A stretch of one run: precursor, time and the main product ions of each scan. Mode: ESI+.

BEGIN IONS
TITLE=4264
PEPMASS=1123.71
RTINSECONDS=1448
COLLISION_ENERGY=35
863.53 2
864.61 1
898.56 1
899.58 1
948.67 2
949.63 1
994.62 8
995.60 5
1037.55 4
1038.68 3
1039.51 1
1061.70 2
1062.77 1
1065.62 100
1066.60 59
1067.71 22
1095.66 2
1096.69 2
1097.67 1
1105.65 25
1106.64 17
1107.73 4
END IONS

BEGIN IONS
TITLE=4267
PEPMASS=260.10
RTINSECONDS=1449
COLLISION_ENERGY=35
97.96 100
98.98 6
139.99 5
241.49 3
242.11 32
243.19 4
END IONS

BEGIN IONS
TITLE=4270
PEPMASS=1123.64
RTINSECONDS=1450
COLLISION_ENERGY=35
768.41 1
863.43 3
864.51 2
881.60 2
898.57 2
948.53 2
994.62 9
995.58 4
996.79 1
1037.66 4
1038.64 3
1062.74 1
1065.68 100
1066.62 59
1067.73 21
1095.60 4
1096.60 2
1105.66 25
1106.65 17
1107.71 6
END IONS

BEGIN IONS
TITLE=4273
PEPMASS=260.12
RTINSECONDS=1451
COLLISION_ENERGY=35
97.98 100
98.98 4
140.07 3
242.06 32
243.21 5
END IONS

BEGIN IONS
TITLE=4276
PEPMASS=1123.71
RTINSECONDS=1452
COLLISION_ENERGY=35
863.37 2
864.45 2
881.61 1
898.55 2
899.58 1
948.66 1
994.53 8
995.57 5
996.54 1
1037.53 4
1038.59 3
1039.66 2
1061.71 1
1065.59 100
1066.61 68
1067.64 20
1095.54 3
1096.55 3
1097.73 1
1105.59 25
1106.64 16
1107.73 5
END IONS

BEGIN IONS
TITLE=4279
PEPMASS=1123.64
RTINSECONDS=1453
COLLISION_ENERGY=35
863.39 2
864.39 1
881.57 1
898.53 2
899.55 1
948.69 1
994.55 8
995.63 4
1037.66 3
1038.67 2
1061.74 1
1062.73 1
1065.63 100
1066.66 65
1067.66 17
1095.67 3
1096.67 1
1105.64 25
1106.68 14
1107.69 5
END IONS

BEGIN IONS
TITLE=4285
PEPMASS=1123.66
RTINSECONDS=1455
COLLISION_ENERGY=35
863.55 2
864.54 2
898.53 2
948.66 1
994.57 7
995.61 4
1037.61 4
1038.69 4
1061.64 1
1065.63 100
1066.63 63
1067.70 16
1095.70 3
1096.70 3
1105.65 24
1106.67 14
1107.78 5
END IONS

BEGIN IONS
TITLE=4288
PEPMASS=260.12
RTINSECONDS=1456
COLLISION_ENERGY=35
97.96 100
99.00 5
140.07 3
241.51 1
242.13 34
243.09 4
END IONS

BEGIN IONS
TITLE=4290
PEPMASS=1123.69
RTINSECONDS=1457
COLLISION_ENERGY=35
863.43 2
864.42 2
881.61 1
898.63 2
948.70 2
994.62 7
995.64 4
996.59 1
1037.56 3
1038.57 3
1061.81 1
1062.83 1
1065.61 100
1066.60 63
1067.61 20
1095.64 3
1096.64 2
1105.63 23
1106.63 15
1107.66 6
END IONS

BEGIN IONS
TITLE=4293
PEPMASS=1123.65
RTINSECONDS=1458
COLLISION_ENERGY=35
856.55 1
863.64 2
864.55 1
898.42 1
994.58 7
995.67 4
996.60 2
1037.58 3
1038.68 2
1048.81 1
1061.57 2
1062.45 1
1065.65 100
1066.64 62
1067.61 19
1095.63 2
1096.68 2
1105.64 23
1106.70 16
1107.78 6
END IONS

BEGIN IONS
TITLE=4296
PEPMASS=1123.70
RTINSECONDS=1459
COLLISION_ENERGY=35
863.45 4
864.52 2
898.59 2
899.63 1
967.03 1
994.60 7
995.55 6
1037.69 4
1038.68 2
1061.90 2
1062.77 1
1065.59 100
1066.60 58
1067.75 22
1095.62 4
1096.66 2
1105.69 22
1106.70 15
1107.81 6
END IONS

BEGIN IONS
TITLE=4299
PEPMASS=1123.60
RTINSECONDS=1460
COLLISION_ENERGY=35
863.55 3
898.56 1
948.64 2
994.63 5
995.59 5
996.69 1
1037.66 4
1038.64 2
1039.71 1
1061.69 2
1065.65 100
1066.63 56
1067.65 18
1095.52 3
1096.68 2
1105.67 20
1106.65 15
1107.74 5
END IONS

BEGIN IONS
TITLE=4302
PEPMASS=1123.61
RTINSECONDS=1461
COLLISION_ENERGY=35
864.57 1
898.61 1
949.66 1
994.66 7
995.70 4
996.74 1
1037.83 3
1038.65 3
1062.82 1
1065.61 100
1066.59 65
1067.71 17
1095.52 2
1096.56 2
1105.66 23
1106.62 16
1107.66 6
END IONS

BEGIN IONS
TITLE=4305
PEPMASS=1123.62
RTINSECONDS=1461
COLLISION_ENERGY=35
863.34 3
864.53 1
898.65 2
994.59 8
995.63 4
996.54 1
1037.67 3
1038.62 2
1061.76 1
1065.66 100
1066.61 61
1067.62 18
1095.72 3
1096.63 2
1105.67 21
1106.71 14
1107.78 5
END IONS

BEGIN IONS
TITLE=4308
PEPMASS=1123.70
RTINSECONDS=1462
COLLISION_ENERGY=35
863.46 3
864.49 1
898.56 1
899.50 1
948.62 1
994.57 7
995.55 5
996.52 1
1037.66 3
1038.58 3
1061.72 1
1062.74 1
1065.66 100
1066.64 61
1067.60 19
1095.65 3
1096.65 2
1105.69 23
1106.63 13
1107.72 6
END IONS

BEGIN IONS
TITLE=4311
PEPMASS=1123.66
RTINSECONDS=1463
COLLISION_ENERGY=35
856.49 1
863.56 3
864.55 2
898.48 2
948.58 2
949.71 1
994.54 6
995.54 6
1037.72 3
1038.63 3
1061.77 2
1062.73 1
1065.64 100
1066.65 64
1067.70 19
1095.66 3
1096.68 2
1105.64 24
1106.66 13
1107.80 5
END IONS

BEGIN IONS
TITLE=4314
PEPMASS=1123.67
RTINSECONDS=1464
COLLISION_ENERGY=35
863.10 1
863.74 2
898.56 2
948.55 1
994.58 7
995.57 4
996.62 2
1037.67 5
1038.71 2
1061.66 2
1062.75 1
1065.63 100
1066.68 58
1067.66 19
1095.71 4
1096.65 2
1105.68 23
1106.73 15
1107.80 5
END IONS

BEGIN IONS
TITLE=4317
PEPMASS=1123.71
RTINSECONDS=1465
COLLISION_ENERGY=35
767.46 1
863.46 2
864.57 2
881.46 1
898.52 1
899.60 1
948.61 1
994.58 7
995.57 6
996.57 2
1037.76 4
1038.71 2
1039.63 1
1062.66 1
1065.64 100
1066.63 58
1067.61 19
1095.61 3
1096.65 2
1105.66 26
1106.70 16
1107.82 4
END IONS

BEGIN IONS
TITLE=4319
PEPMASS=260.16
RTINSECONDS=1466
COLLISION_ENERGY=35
98.00 100
98.99 6
140.04 4
242.15 37
243.21 4
END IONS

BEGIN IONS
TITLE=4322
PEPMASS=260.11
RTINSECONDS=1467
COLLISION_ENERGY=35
97.96 100
98.99 5
140.08 3
242.10 34
243.11 4
END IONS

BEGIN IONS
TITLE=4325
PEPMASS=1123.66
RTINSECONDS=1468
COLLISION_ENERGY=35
767.54 1
863.44 3
864.51 2
898.49 2
911.54 1
994.59 6
995.56 5
996.75 1
1037.60 4
1038.62 4
1061.88 2
1065.58 100
1066.61 62
1067.63 20
1095.65 3
1096.66 3
1097.75 1
1105.62 27
1106.67 14
1107.79 6
END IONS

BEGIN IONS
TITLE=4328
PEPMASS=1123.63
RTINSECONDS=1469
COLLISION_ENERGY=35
863.43 2
864.64 2
898.52 1
899.65 1
948.69 2
994.66 7
995.58 4
996.67 1
1037.62 3
1038.66 2
1065.57 100
1066.62 55
1067.72 16
1077.58 1
1095.67 4
1096.73 2
1105.65 20
1106.67 13
1107.62 5
END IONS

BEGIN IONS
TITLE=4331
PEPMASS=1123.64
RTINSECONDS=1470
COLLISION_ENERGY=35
863.59 2
898.54 2
948.75 1
994.55 6
995.46 4
996.73 1
1021.74 1
1037.60 4
1038.64 1
1061.77 2
1065.64 100
1066.65 65
1067.64 18
1095.57 4
1096.71 3
1097.67 1
1105.65 23
1106.69 13
1107.77 5
END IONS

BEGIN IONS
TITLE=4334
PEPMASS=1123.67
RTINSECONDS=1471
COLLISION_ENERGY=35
863.40 3
864.58 2
898.44 2
948.64 2
994.60 8
995.58 4
996.57 1
1037.70 4
1038.65 2
1039.72 1
1062.75 2
1065.62 100
1066.63 59
1067.62 16
1095.69 4
1096.67 2
1105.66 27
1106.61 14
1107.78 5
END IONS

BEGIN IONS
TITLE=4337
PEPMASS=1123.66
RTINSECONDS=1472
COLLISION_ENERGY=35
863.46 2
864.52 1
898.52 2
994.59 7
995.61 4
996.70 1
1037.57 3
1038.61 2
1061.70 1
1065.59 100
1066.63 62
1067.66 19
1095.95 3
1096.74 2
1105.67 22
1106.67 17
1107.81 5
END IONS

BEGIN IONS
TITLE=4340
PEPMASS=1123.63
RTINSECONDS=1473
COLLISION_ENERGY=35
863.37 3
864.59 2
898.62 2
949.56 1
994.61 7
995.64 4
996.67 1
1037.64 5
1038.55 3
1039.59 1
1061.84 2
1065.59 100
1066.61 67
1067.75 18
1095.59 3
1096.64 2
1105.66 22
1106.63 14
1107.72 6
END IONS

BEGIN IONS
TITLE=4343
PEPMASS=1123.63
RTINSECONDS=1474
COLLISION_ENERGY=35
863.47 3
864.49 1
898.48 2
948.72 2
994.55 8
995.61 5
996.67 2
1037.61 4
1038.61 3
1061.66 1
1062.69 1
1065.67 100
1066.66 62
1067.75 17
1095.63 3
1096.66 2
1105.69 24
1106.69 15
1107.65 6
END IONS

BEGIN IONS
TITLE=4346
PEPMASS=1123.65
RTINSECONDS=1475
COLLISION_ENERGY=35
863.51 2
864.61 1
898.50 2
994.58 8
995.55 4
1037.61 3
1038.58 3
1061.72 1
1062.78 1
1065.64 100
1066.64 59
1067.69 17
1095.56 3
1096.57 2
1105.63 24
1106.64 17
1107.66 6
END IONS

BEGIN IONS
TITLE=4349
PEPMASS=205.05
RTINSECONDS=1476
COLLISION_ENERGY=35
188.06 100
189.15 11
END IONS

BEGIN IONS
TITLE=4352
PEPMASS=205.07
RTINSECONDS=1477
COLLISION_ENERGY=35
188.09 100
189.07 10
END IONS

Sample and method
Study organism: Lotus japonicus
Mass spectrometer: LTQ-FT (Thermo Fisher Scientific)
Run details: tissue: flower; organism: Lotus japonicus; ecotype: B-129
Study: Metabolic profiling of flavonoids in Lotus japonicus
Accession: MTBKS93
